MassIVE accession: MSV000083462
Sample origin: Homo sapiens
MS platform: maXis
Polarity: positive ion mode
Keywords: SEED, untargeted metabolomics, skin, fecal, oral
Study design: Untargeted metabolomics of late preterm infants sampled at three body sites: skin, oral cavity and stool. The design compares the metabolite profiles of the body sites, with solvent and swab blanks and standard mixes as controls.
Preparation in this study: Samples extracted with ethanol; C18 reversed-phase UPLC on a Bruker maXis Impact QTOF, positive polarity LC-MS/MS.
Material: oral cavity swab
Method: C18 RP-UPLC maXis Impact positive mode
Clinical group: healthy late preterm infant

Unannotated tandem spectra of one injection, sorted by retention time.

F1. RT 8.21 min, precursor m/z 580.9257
152.9975	75
180.9925	283
199.0026	86
216.9947	95
219.0095	111
235.0032	343
244.9870	132
262.9998	999
264.0019	136
319.0652	111

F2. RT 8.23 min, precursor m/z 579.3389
162.9820	71
180.9925	445
199.0028	98
219.0086	82
235.0038	312
237.0565	88
244.9889	202
262.9991	999
264.0033	101
319.0622	157

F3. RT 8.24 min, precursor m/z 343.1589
105.0353	958
106.0364	51
163.0782	999
164.0793	115

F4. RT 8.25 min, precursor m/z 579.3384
180.9926	416
199.0027	95
216.9930	87
219.0084	82
235.0039	349
237.0558	103
244.9884	198
262.9991	999
264.0027	85
319.0625	132

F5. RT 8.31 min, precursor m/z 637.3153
147.1189	73
337.0292	243
393.0932	320
394.0975	60
469.1255	56
525.1883	280
526.1945	78
581.2520	999
582.2548	304
637.3157	370

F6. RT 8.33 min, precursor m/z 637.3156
147.1180	91
337.0289	335
393.0927	415
394.0955	87
469.1245	65
525.1887	388
526.1917	104
581.2517	999
582.2545	378
637.3171	396

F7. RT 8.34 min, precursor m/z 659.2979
163.0765	34
365.1401	30
639.3148	33
656.4612	28
657.4594	185
659.2949	999

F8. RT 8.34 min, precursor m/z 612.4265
175.1362	37
180.9942	26
317.1689	31
337.1093	29
543.2488	27
609.3560	50
609.4163	51
609.9202	25
610.4252	30
612.4227	999

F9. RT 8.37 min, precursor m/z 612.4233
180.9922	31
267.1644	20
269.1378	24
283.2686	37
315.1026	32
317.1754	25
337.1107	20
609.3522	24
609.4156	26
612.4238	999

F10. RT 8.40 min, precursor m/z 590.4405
108.0886	59
115.0766	48
117.0928	163
137.1091	58
175.1366	60
180.9914	56
227.0939	47
397.2245	74
587.4237	999
588.4257	380

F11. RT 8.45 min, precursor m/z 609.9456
175.1329	210
331.2148	206
337.1105	343
447.2987	264
505.3443	242
606.4104	629
606.9070	999
607.4049	593
607.9093	211
608.4225	255

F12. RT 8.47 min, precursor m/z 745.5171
184.0768	25
309.2826	24
310.2874	23
311.2896	18
337.1117	30
431.3111	16
743.4780	16
745.5165	999

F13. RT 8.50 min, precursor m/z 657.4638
309.2847	16
310.2880	23
311.2905	10
337.1125	19
338.1115	22
339.1163	19
340.1170	8
654.4973	8
655.4545	23
657.4633	999

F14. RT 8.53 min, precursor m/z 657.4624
310.2892	28
337.1093	40
338.1093	42
339.1178	20
611.4376	22
655.4562	26
657.4634	999

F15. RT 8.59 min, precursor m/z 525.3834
211.0998	32
313.2773	30
337.1067	44
523.3245	48
523.3671	270
525.3839	999

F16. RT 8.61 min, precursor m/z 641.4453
117.0914	29
175.1356	23
186.1272	13
325.2022	61
337.1094	41
389.2529	24
447.2996	18
563.3857	12
621.4296	16
641.4449	999

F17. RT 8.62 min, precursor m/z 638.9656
117.0918	999
157.1246	335
175.1342	911
186.1273	381
313.2001	325
325.2021	762
337.1100	658
338.1130	312
447.2988	375
505.3433	398

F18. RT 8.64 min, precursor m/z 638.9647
117.0922	642
157.1239	315
325.2000	632
337.1049	999
389.2529	355
447.3023	468
505.3427	294
563.3756	317
621.4226	296
637.4371	281

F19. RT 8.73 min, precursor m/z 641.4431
115.0767	121
325.2050	248
337.1098	189
338.1150	77
447.2990	50
638.3499	50
638.4102	61
639.4130	52
639.4715	45
641.4448	999

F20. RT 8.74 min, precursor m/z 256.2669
70.0651	177
83.0876	103
84.0819	152
98.0971	83
112.1123	49
224.2455	57
238.2554	180
256.2668	999

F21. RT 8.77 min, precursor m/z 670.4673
117.0927	28
325.2032	25
337.1113	37
353.2450	25
365.1405	47
447.2965	25
667.4619	39
667.5177	92
668.4505	28
670.4628	999

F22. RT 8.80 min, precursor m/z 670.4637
117.0925	32
233.1777	19
337.1106	23
365.1393	20
447.2972	20
505.3438	17
621.4202	15
667.4638	26
667.5229	25
670.4649	999

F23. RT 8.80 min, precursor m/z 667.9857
117.0910	999
175.1365	657
186.1255	281
233.1766	452
337.1129	340
389.2556	437
447.2961	619
505.3399	420
563.3752	355
665.4291	310

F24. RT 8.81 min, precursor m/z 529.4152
527.3958	28
529.4137	999

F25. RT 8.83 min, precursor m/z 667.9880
99.0828	347
117.0921	999
157.1048	382
175.1335	682
313.2009	441
365.1437	428
389.2531	664
447.2975	431
505.3464	363
563.3892	376

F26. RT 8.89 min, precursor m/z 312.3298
88.0760	137
105.0342	273
149.0610	731
150.0629	29
242.2867	26
310.3130	61
312.3298	999

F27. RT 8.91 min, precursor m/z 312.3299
77.0415	31
88.0766	172
105.0339	384
149.0610	999
150.0669	31
312.3296	788

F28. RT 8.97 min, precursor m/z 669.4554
178.9998	43
325.2052	64
337.1056	132
365.1395	68
459.3274	56
666.5016	90
666.7558	46
667.4904	97
667.7786	48
669.4572	999

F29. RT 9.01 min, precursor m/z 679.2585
337.1082	515
338.1111	88
365.1394	999
366.1436	234
367.1443	31

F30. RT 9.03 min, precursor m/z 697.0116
117.0923	999
157.1220	450
175.1322	918
215.1459	468
233.1781	405
337.1057	405
389.2558	716
447.2982	804
505.3416	713
563.3769	689

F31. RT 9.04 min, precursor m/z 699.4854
117.0915	25
157.1063	16
175.1355	24
313.2025	19
389.2558	28
447.2958	29
505.3425	21
563.3766	20
621.4241	17
699.4861	999

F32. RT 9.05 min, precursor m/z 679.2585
108.0869	35
117.0914	51
175.1356	45
337.1088	470
338.1110	90
365.1402	999
366.1429	215
367.1449	34

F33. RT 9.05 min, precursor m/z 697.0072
117.0921	824
157.1056	494
175.1358	683
233.1772	433
389.2546	770
447.2958	999
505.3408	847
563.3864	659
621.4240	505
679.4645	561

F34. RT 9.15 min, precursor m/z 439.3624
119.0864	60
137.1367	54
149.0976	82
149.1338	49
151.1498	53
163.1139	48
233.1932	49
287.2436	52
301.2173	53
439.3620	999

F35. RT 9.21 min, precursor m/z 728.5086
117.0913	37
389.2548	31
447.2987	29
505.3431	25
725.5035	171
725.8415	186
726.1753	158
726.5111	89
726.8432	30
728.5074	999

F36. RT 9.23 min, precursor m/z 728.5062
389.2546	39
447.2955	28
505.3436	34
563.3814	31
725.5068	157
725.8409	171
726.1757	119
726.5107	69
726.8415	28
728.5062	999

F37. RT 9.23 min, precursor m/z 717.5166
117.0918	999
157.1248	306
175.1350	600
233.1760	363
389.2558	646
447.2977	830
505.3385	579
563.3795	470
621.4248	458
679.4697	311

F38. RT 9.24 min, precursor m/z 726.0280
117.0911	907
175.1347	760
186.1268	658
389.2568	789
447.2962	999
505.3405	667
563.3784	582
621.4268	758
679.4676	732
724.4752	400

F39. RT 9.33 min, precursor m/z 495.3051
318.7985	54
336.8058	56
426.8033	60
495.3058	999

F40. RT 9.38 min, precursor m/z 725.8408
175.1346	50
380.2511	69
389.2538	53
438.2942	70
447.2983	54
467.3143	50
496.3382	64
505.3401	75
723.3973	77
725.8387	999

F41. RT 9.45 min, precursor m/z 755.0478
117.0919	821
157.1043	433
157.1239	419
175.1365	503
186.1249	704
389.2548	797
447.2973	999
505.3379	714
563.3800	647
621.4240	452

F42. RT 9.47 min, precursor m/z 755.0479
117.0922	898
157.1041	480
175.1355	664
233.1776	506
389.2546	924
447.2962	999
505.3429	655
563.3798	747
621.4235	570
679.4601	501

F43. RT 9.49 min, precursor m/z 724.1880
117.0921	983
389.2523	800
409.2726	667
438.2892	999
447.2951	810
467.3159	636
496.3315	763
505.3358	665
679.4656	763
720.9963	782

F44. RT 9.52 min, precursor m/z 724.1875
117.0909	999
175.1341	774
380.2498	681
409.2711	890
438.2914	725
467.3151	778
525.3561	735
563.3816	604
679.4708	602
720.9864	725

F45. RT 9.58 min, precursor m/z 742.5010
87.0440	65
115.0756	40
157.1261	30
337.1189	33
467.3124	34
505.3445	40
719.4923	32
720.5117	32
737.5042	33
742.5042	999

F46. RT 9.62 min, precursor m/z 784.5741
115.0760	444
117.0913	999
175.1342	902
233.1752	582
389.2531	682
447.2979	713
505.3385	647
563.3828	553
621.4286	515
679.4681	593

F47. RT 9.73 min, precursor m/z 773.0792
115.0764	115
117.0912	159
175.1342	106
233.1777	73
389.2532	114
447.3007	147
505.3363	122
563.3831	86
621.4203	77
771.5250	999

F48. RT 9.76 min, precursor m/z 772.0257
117.0907	62
175.1329	47
200.1238	49
337.1065	55
505.3393	49
563.3777	68
621.4219	53
748.5145	47
770.5091	50
772.0258	999

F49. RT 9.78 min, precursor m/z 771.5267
87.0446	54
115.0762	54
117.0929	48
337.1079	111
365.1394	43
447.2939	44
505.3340	48
563.3765	63
621.4273	53
771.5211	999

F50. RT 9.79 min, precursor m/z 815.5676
117.0919	42
175.1332	31
337.1079	42
389.2530	52
447.2950	43
505.3323	33
563.3802	47
679.4603	32
737.5057	32
815.5681	999

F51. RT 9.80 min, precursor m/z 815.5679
117.0927	55
186.1266	41
233.1764	35
337.1054	34
389.2545	48
447.2919	65
505.3403	47
563.3835	57
621.4282	34
815.5671	999

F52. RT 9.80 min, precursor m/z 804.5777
117.0919	415
175.1350	338
233.1770	258
389.2540	366
447.2959	294
505.3398	216
563.3785	282
621.4187	264
679.4651	271
802.8980	999

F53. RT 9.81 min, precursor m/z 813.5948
117.0915	978
175.1344	697
233.1763	421
389.2501	548
447.2945	886
505.3387	999
563.3792	550
621.4289	672
679.4670	626
737.5045	474

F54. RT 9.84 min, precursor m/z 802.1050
117.0918	999
175.1337	729
186.1257	539
389.2546	844
447.2975	763
505.3365	739
563.3785	637
621.4250	798
679.4648	701
737.5115	499

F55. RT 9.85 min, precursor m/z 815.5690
117.0919	46
175.1339	25
389.2534	33
447.2982	48
505.3389	40
563.3790	44
621.4234	42
679.4639	31
737.5117	29
815.5678	999

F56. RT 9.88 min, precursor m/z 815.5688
117.0918	28
175.1337	27
389.2508	39
447.2979	45
505.3402	49
563.3811	46
621.4216	33
679.4654	37
737.5043	31
815.5674	999

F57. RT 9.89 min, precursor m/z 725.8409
108.0853	106
115.0745	102
117.0917	304
157.1239	109
175.1334	230
233.1750	95
337.1073	125
438.2903	96
447.3005	118
725.8406	999

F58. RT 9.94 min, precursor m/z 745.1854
117.0924	54
337.1095	78
438.2935	87
438.7882	52
467.3104	85
505.3384	56
525.3568	67
621.4180	54
737.5131	54
745.1839	999

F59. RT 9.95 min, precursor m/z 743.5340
117.0916	594
157.1025	583
337.0988	590
409.2683	831
438.2883	779
447.2986	800
467.3122	905
496.3391	999
554.3743	643
563.3741	636

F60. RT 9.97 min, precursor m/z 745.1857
175.1351	56
337.1063	95
438.2933	82
447.2908	79
467.3158	129
496.3310	81
525.3558	68
621.4213	56
737.5111	57
745.1855	999

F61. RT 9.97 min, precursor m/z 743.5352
117.0921	940
175.1337	703
337.1082	666
371.2428	616
409.2660	669
438.2886	999
447.2945	588
467.3110	710
496.3362	685
737.4973	619

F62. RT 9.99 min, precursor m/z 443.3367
179.0703	43
315.1010	69
333.1141	37
389.1762	55
441.3235	36
443.3369	999

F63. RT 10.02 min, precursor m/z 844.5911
117.0918	62
157.1221	50
175.1338	34
389.2513	34
447.2917	59
505.3347	49
621.4257	47
679.4655	47
737.5062	43
844.5876	999

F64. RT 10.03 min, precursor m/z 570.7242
174.0746	114
203.0888	60
209.0337	74
232.1111	68
249.0637	100
313.1942	56
337.1086	190
365.1503	84
389.2579	88
570.7191	999

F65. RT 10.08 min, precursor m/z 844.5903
117.0912	40
175.1345	37
389.2543	50
447.2968	61
505.3372	62
563.3782	57
621.4250	49
679.4671	40
737.5081	38
844.5876	999

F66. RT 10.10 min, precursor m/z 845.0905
117.0908	70
175.1330	40
186.1245	39
389.2533	42
447.2926	56
505.3384	65
563.3815	54
737.5057	42
843.5826	117
845.0918	999

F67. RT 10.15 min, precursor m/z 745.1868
117.0920	64
389.2538	68
409.2736	69
438.2923	75
447.2968	77
467.3124	83
496.3301	87
563.3763	66
679.4621	77
745.1862	999

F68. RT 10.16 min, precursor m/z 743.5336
117.0919	574
389.2533	549
409.2708	739
438.2933	847
447.2978	736
467.3119	999
496.3333	602
505.3345	567
679.4738	524
737.5034	879

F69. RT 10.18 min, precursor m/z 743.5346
117.0921	620
186.1268	582
409.2686	880
438.2879	674
447.2924	757
467.3121	576
496.3325	716
505.3381	761
563.3832	574
737.5076	999

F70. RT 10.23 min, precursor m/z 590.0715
117.0896	36
155.0810	41
174.0721	50
203.0954	45
232.1170	61
365.1469	40
389.2539	45
505.3407	38
563.3862	52
590.0699	999

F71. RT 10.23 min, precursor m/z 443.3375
179.0693	63
259.0352	44
315.0962	61
389.1735	104
443.3373	999

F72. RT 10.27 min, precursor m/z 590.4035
117.0916	32
174.0724	34
175.0719	30
247.0470	35
365.1402	35
409.2676	30
447.2904	44
505.3344	38
563.3768	56
590.4053	999

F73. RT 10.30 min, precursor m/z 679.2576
337.1081	434
338.1112	96
365.1384	999
366.1418	237
367.1425	35

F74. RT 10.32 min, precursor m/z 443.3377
179.0677	46
259.0407	36
315.0961	55
333.1082	33
389.1777	98
441.3229	42
443.3366	999

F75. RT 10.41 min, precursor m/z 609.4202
99.0808	29
203.0928	45
204.0961	63
351.2230	31
389.2472	38
409.2716	38
447.2815	34
505.3414	30
563.3834	35
609.4160	999

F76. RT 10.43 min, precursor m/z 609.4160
174.0721	69
175.1333	36
203.0922	36
389.2532	65
409.2739	36
447.2976	81
467.3173	42
505.3309	62
563.3868	57
609.4168	999

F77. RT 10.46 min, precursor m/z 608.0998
155.0798	522
174.0719	522
186.1235	481
389.2557	632
438.2921	796
447.2922	999
467.3178	553
496.3351	481
505.3361	864
563.3719	653

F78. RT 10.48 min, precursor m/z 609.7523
117.0915	38
249.0672	36
351.2285	28
389.2573	47
438.2920	27
438.7954	31
447.2955	54
505.3354	59
563.3835	41
609.7515	999

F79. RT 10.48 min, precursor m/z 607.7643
174.0742	515
175.1331	675
232.1155	741
389.2535	823
409.2690	667
438.2887	539
447.2983	926
448.2974	560
505.3358	850
563.3771	999

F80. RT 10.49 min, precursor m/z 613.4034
209.0316	60
249.0634	75
365.1460	71
423.1905	59
563.3771	51
609.7508	504
610.0864	999
610.4185	611
610.7560	134
611.0862	61

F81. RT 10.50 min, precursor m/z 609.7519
117.0920	37
174.0716	39
203.0945	37
389.2531	49
409.2697	35
447.2947	73
467.3104	36
505.3370	57
563.3817	53
609.7512	999

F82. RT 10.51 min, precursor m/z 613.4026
174.0750	83
203.0944	99
249.0648	60
307.1063	64
539.2710	58
563.3794	64
609.7525	398
610.0861	999
610.4230	625
610.7531	211

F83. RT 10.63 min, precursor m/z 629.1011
232.1185	63
233.1141	49
389.2518	51
409.2674	55
447.2916	76
467.3120	99
505.3340	67
563.3784	65
621.4245	88
629.1004	999

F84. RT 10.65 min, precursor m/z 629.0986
117.0921	68
389.2515	53
409.2673	44
447.2954	90
467.3175	43
505.3354	72
554.3734	43
563.3723	57
621.4213	62
629.0997	999

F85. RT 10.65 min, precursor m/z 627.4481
117.0928	109
175.1340	159
389.2516	167
409.2703	133
447.2988	249
505.3345	163
563.3746	129
621.4210	162
624.0353	999
625.0396	115

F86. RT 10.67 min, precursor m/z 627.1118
380.2473	125
389.2532	133
409.2727	179
438.2909	117
447.2946	166
467.3111	125
505.3414	163
563.3802	136
621.4191	203
624.0354	999

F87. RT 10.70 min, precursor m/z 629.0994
117.0906	49
174.0725	38
389.2532	51
409.2696	48
447.2972	87
467.3138	38
505.3385	69
563.3801	61
621.4213	79
629.0993	999

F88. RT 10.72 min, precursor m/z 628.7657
117.0915	47
389.2541	54
409.2709	58
438.2935	49
447.2946	70
467.3092	49
505.3379	63
563.3770	59
621.4203	76
628.7649	999

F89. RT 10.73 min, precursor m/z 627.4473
117.0912	273
380.2492	324
389.2534	463
409.2659	265
438.2917	259
447.2946	614
505.3373	449
563.3799	391
621.4221	402
624.0372	999

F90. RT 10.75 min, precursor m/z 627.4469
117.0915	359
389.2498	410
409.2704	255
438.2923	344
447.2971	517
467.3137	307
505.3377	398
563.3791	333
621.4196	385
624.0370	999

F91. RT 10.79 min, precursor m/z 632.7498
174.0729	85
249.0641	80
365.1500	86
505.3335	76
563.3793	72
628.7685	74
629.1010	508
629.4324	999
629.7698	611
630.1024	209

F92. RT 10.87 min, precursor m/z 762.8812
175.1333	795
409.2726	599
438.2875	876
467.3106	999
496.3337	616
496.8370	637
505.3357	625
563.3765	804
583.3939	572
737.5044	753

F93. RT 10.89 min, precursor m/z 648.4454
337.1058	633
338.1111	97
389.2535	63
438.2897	81
447.2965	86
467.3080	71
505.3372	70
563.3816	90
621.4216	75
648.4471	999

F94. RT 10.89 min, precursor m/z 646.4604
117.0914	420
175.1337	416
337.1075	999
389.2521	643
447.2946	897
467.8105	444
496.3326	433
505.3335	807
563.3787	710
621.4234	587

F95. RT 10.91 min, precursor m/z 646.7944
117.0912	514
175.1327	414
337.1064	999
389.2529	643
447.2951	788
467.3104	414
496.3339	461
505.3349	638
563.3787	488
621.4200	611

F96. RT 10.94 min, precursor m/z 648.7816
337.1058	472
389.2525	122
409.2686	159
438.2889	121
447.2943	158
467.3122	119
505.3381	139
563.3812	137
621.4202	141
648.7819	999

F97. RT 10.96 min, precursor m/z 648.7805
337.1065	383
389.2531	111
409.2676	94
438.2895	97
447.2952	151
467.3114	98
505.3387	138
563.3795	110
621.4211	154
648.7798	999

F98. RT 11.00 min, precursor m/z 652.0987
174.0733	90
249.0674	66
337.1067	425
338.1089	83
505.3408	64
648.4469	839
648.7803	999
649.1169	578
649.4485	231
649.7866	94

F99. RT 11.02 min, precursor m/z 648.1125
117.0916	62
337.1065	126
380.2487	57
389.2524	66
409.2720	63
447.2961	103
505.3354	82
563.3845	65
621.4249	78
648.1113	999

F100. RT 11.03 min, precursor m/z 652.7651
174.0725	117
209.0331	104
232.1158	99
249.0632	105
337.1071	999
338.1103	238
621.4247	92
649.1131	412
649.4493	334
649.7886	118
